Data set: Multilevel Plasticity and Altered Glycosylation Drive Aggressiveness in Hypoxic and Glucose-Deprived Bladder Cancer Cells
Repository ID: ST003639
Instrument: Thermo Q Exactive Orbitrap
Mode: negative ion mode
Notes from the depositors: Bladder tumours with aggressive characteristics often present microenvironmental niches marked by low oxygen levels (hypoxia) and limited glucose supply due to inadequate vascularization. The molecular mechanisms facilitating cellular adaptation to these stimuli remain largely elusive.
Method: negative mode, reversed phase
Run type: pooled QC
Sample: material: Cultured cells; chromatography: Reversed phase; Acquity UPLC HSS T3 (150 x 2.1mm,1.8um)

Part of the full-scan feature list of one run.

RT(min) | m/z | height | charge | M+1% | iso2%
1.82 | 117.055 | 2.2e5 | - | - | -
1.84 | 260.971 | 7.7e4 | - | - | -
1.84 | 469.798 | 6.0e4 | - | - | -
1.84 | 302.900 | 5.6e4 | - | - | -
1.89 | 427.786 | 5.5e4 | - | - | -
1.91 | 178.971 | 1.0e5 | - | - | -
1.91 | 144.909 | 8.8e4 | - | - | -
1.91 | 177.966 | 6.3e4 | - | - | -
1.91 | 184.944 | 6.0e4 | - | - | -
1.93 | 202.009 | 6.1e4 | - | - | -
1.93 | 134.914 | 5.3e4 | - | - | -
1.97 | 154.974 | 6.5e4 | - | - | -
2.00 | 191.035 | 7.1e4 | - | - | -
2.02 | 187.061 | 7.0e4 | - | - | -
2.02 | 518.833 | 7.0e4 | - | - | -
2.02 | 392.848 | 6.1e4 | - | - | -
2.02 | 311.871 | 6.0e4 | - | - | -
2.02 | 134.874 | 5.8e4 | - | - | -
2.04 | 178.989 | 1.6e5 | - | - | -
2.04 | 174.967 | 1.1e5 | - | - | -
2.04 | 165.040 | 8.5e4 | - | - | -
2.04 | 190.935 | 8.3e4 | - | - | -
2.04 | 268.875 | 6.4e4 | - | - | -
2.06 | 412.839 | 7.2e4 | - | - | -
2.06 | 143.034 | 6.0e4 | - | - | -
2.06 | 156.895 | 5.7e4 | - | - | -
2.06 | 228.940 | 5.5e4 | - | - | -
2.08 | 296.948 | 1.1e5 | - | - | -
2.08 | 372.989 | 5.9e4 | - | - | -
2.11 | 178.963 | 2.4e5 | - | - | -
2.11 | 208.098 | 8.0e4 | - | - | -
2.13 | 178.969 | 1.3e5 | - | - | -
2.13 | 264.964 | 8.5e4 | - | - | -
2.13 | 154.898 | 8.1e4 | - | - | -
2.13 | 127.039 | 6.6e4 | - | - | -
2.13 | 252.904 | 6.6e4 | - | - | -
2.13 | 427.786 | 6.0e4 | - | - | -
2.15 | 295.916 | 6.8e4 | - | - | -
2.15 | 257.955 | 6.6e4 | - | - | -
2.15 | 159.982 | 6.6e4 | - | - | -
